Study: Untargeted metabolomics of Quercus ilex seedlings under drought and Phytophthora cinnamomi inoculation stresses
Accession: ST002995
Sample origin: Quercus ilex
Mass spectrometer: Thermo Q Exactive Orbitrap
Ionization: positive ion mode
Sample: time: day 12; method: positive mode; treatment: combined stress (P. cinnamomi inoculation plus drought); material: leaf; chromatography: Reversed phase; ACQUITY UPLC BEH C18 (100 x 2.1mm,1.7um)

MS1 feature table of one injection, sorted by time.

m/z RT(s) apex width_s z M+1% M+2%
143.9588 138 1.3e6 169 - - -
115.0388 140 9.9e5 74 - - -
320.1159 141 1.7e6 12 1 14 -
385.1124 141 1.5e6 8 1 20 -
337.0913 141 1.0e6 7 1 15 -
569.1471 141 9.4e5 9 1 25 -
181.9870 142 3.4e6 163 - - -
116.9857 142 3.0e6 7 - - -
617.0767 143 1.1e6 7 1 29 -
153.0180 145 1.3e6 15 - - -
116.9857 146 3.2e6 4 - - -
171.0623 147 1.4e6 6 - - -
200.0916 148 9.6e6 11 1 10 -
129.0544 148 5.3e6 11 - - -
149.0024 150 1.6e6 177 - - -
177.9921 150 1.4e6 150 - - -
333.1152 150 1.4e6 11 1 14 -
163.0599 150 1.7e6 9 - - -
140.0704 150 1.1e6 16 - - -
203.1389 152 2.6e6 15 1 11 -
117.0544 152 2.0e6 9 1 7 -
116.0704 152 1.4e6 17 - - -
180.0629 153 8.2e6 13 1 8 -
112.0755 153 1.8e6 14 1 8 -
175.0363 153 1.5e6 7 1 9 -
153.0545 153 1.3e6 7 - - -
167.0701 153 1.1e6 10 - - -
113.0595 154 2.2e6 8 1 8 -
123.0439 154 1.5e6 9 1 7 -
137.0596 154 1.4e6 9 - - -
153.0519 154 1.1e6 7 - - -
229.1544 154 9.2e5 6 - - -
170.0809 155 1.2e6 10 - - -
320.1159 155 2.1e6 10 1 14 -
341.1203 155 1.0e6 6 - - -
171.0651 155 9.4e5 9 - - -
104.9632 156 2.2e6 175 - - -
440.1335 158 1.4e6 6 1 26 -
303.0860 159 5.5e6 6 1 18 -
883.2072 159 9.4e5 7 1 46 16
347.1309 159 9.3e5 9 - - -
157.0833 160 3.0e6 7 1 8 -
220.1178 161 8.5e6 7 1 10 -
281.1065 161 8.0e6 7 1 12 4
817.1088 164 2.2e6 7 1 39 13
200.0916 164 1.3e6 8 - - -
802.1091 164 1.2e6 16 1 25 -
404.1544 164 1.1e6 10 1 19 -
283.0810 164 1.0e6 7 - - -
471.0190 166 1.8e6 10 1 24 -
407.1520 166 9.9e5 9 1 17 -
421.1676 167 3.3e6 6 1 17 -
453.1386 167 2.1e6 5 1 22 -
301.0916 167 1.2e6 12 - - -
155.0701 167 1.1e6 7 - - -
437.1075 168 7.5e6 9 1 22 4
143.0338 168 2.1e6 7 1 6 -
459.0893 168 1.2e6 9 1 22 -
443.1591 169 3.7e6 4 1 18 -
206.1386 170 9.3e5 7 - - -
482.1289 171 5.4e6 9 1 23 4
313.0551 171 4.7e6 9 1 14 -
487.0842 171 2.8e6 9 1 24 -
266.1385 171 1.5e6 7 - - -
447.0917 171 1.5e6 9 1 22 -
753.1657 172 2.2e6 5 1 42 10
465.1024 172 2.0e6 9 1 25 -
421.0761 172 2.0e6 5 1 24 -
770.1922 172 1.5e6 5 1 39 -
217.1043 172 1.3e6 8 1 9 -
775.1475 172 1.0e6 5 1 38 -
169.0494 173 2.2e6 7 1 8 -
145.0858 174 8.2e6 6 1 8 -
167.0676 174 4.4e6 5 1 7 -
635.0874 174 2.0e6 5 1 30 -
407.0968 174 1.2e6 7 1 18 -
190.1436 174 1.0e6 6 - - -
127.0752 174 3.1e6 6 1 7 -
213.0756 176 2.7e6 6 1 11 -
235.0574 176 1.3e6 6 1 11 -
225.1093 176 9.4e5 7 1 12 -
190.0860 178 1.6e6 6 1 13 -
163.0388 178 1.2e6 7 1 10 -
321.1000 179 9.7e5 9 - - -
185.0781 179 1.1e6 5 - - -
883.2071 180 1.5e6 11 1 52 17
157.0834 181 7.5e6 6 1 7 -
595.1441 181 2.7e6 7 1 34 8
368.0971 181 1.1e6 7 1 17 -
421.1676 182 2.7e6 4 1 17 -
404.1547 183 3.6e6 5 1 19 -
440.1336 183 2.3e6 4 1 26 -
102.1276 183 2.1e6 6 1 7 -
409.1461 183 1.4e6 5 1 19 -
129.0545 184 4.8e6 17 - - -
384.1146 184 1.8e6 6 - - -
421.1125 185 2.6e6 8 1 20 -
591.1492 185 1.8e6 7 1 34 -
129.1020 185 1.0e6 5 - - -
601.1310 186 3.8e6 7 1 32 8
